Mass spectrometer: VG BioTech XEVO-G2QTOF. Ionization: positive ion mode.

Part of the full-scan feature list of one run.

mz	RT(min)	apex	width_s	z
163.150	7.39	1.2e2	3	-
230.249	7.40	3.2e2	1	-
190.956	7.40	1.4e2	2	-
91.504	7.40	1.3e2	5	-
102.011	7.40	1.2e2	2	-
184.981	7.41	3.2e2	2	-
186.956	7.41	2.4e2	5	-
140.995	7.41	1.4e2	3	-
154.965	7.41	1.3e2	1	-
169.972	7.41	1.3e2	3	-
112.519	7.42	2.6e2	6	-
169.976	7.42	2.6e2	10	-
113.019	7.42	1.6e2	2	-
111.521	7.42	4.0e2	4	-
188.956	7.42	2.0e2	2	-
163.042	7.42	1.8e2	1	-
181.161	7.42	1.3e2	2	-
113.016	7.43	2.3e2	3	-
539.275	7.43	1.3e2	2	-
94.044	7.43	1.4e2	2	-
131.535	7.43	1.3e2	1	-
186.977	7.45	1.6e2	6	-
223.991	7.45	1.5e2	4	-
156.992	7.45	1.4e2	5	-
223.099	7.45	2.0e2	7	-
128.952	7.45	1.6e2	3	-
293.211	7.45	1.2e2	5	-
182.964	7.45	1.2e2	5	-
109.101	7.45	1.2e2	5	-
165.986	7.46	1.2e2	5	-
245.076	7.47	1.8e2	4	-
181.154	7.47	1.8e2	4	-
163.038	7.47	1.6e2	6	-
415.324	7.47	1.5e2	4	-
450.242	7.49	2.8e2	4	-
188.962	7.49	2.4e2	5	-
512.300	7.49	1.8e2	4	-
181.037	7.49	1.2e2	3	-
279.094	7.49	1.2e2	5	-
158.002	7.50	3.3e2	5	-
253.219	7.50	1.2e2	3	-
505.199	7.51	1.3e2	2	-
154.965	7.51	1.3e2	4	-
225.184	7.51	1.2e2	8	-
186.985	7.52	1.6e2	2	-
140.994	7.52	1.2e2	5	-
269.210	7.52	1.2e2	2	-
143.038	7.52	1.2e2	4	-
171.147	7.53	1.5e2	2	-
154.991	7.53	1.2e2	7	-
178.992	7.53	1.2e2	4	-
158.986	7.53	1.2e2	2	-
199.170	7.53	1.4e2	3	-
169.977	7.54	2.3e2	2	-
115.963	7.54	1.2e2	2	-
186.980	7.54	2.4e2	5	-
110.519	7.54	1.3e2	1	-
195.994	7.54	1.7e2	3	-
128.950	7.54	1.2e2	1	-
130.964	7.55	1.3e2	2	-
190.960	7.55	1.8e2	2	-
131.532	7.55	1.5e2	2	-
148.058	7.55	1.2e2	2	-
147.930	7.56	2.5e2	1	-
181.158	7.56	1.6e2	2	-
90.511	7.56	1.2e2	3	-
153.129	7.56	2.4e2	1	-
91.505	7.56	2.3e2	2	-
91.502	7.57	1.9e2	1	-
131.536	7.57	1.6e2	3	-
126.971	7.57	1.4e2	2	-
154.990	7.57	1.3e2	2	-
253.219	7.57	1.7e2	1	-
580.336	7.57	1.4e2	2	-
141.981	7.58	1.8e2	2	-
199.170	7.58	1.3e2	2	-
269.209	7.58	1.8e2	2	-
185.148	7.58	1.3e2	2	-
156.992	7.58	1.2e2	2	-
158.003	7.58	2.6e2	2	-
188.956	7.58	1.5e2	4	-
433.231	7.58	1.4e2	2	1
149.930	7.59	2.2e2	2	-
130.966	7.59	1.8e2	5	-
113.018	7.59	1.5e2	2	-
171.139	7.59	1.4e2	1	-
213.184	7.59	1.4e2	5	-
149.132	7.59	1.3e2	2	-
185.156	7.60	1.5e2	5	-
197.151	7.60	1.3e2	3	-
128.952	7.60	1.3e2	1	-
158.001	7.61	3.5e2	2	-
153.126	7.61	2.2e2	3	-
141.984	7.61	2.0e2	2	-
580.319	7.61	1.6e2	1	-
242.289	7.61	1.4e2	4	-
149.929	7.62	2.5e2	4	-
186.983	7.62	2.4e2	5	-
147.928	7.62	2.0e2	4	-
130.051	7.62	1.8e2	4	-
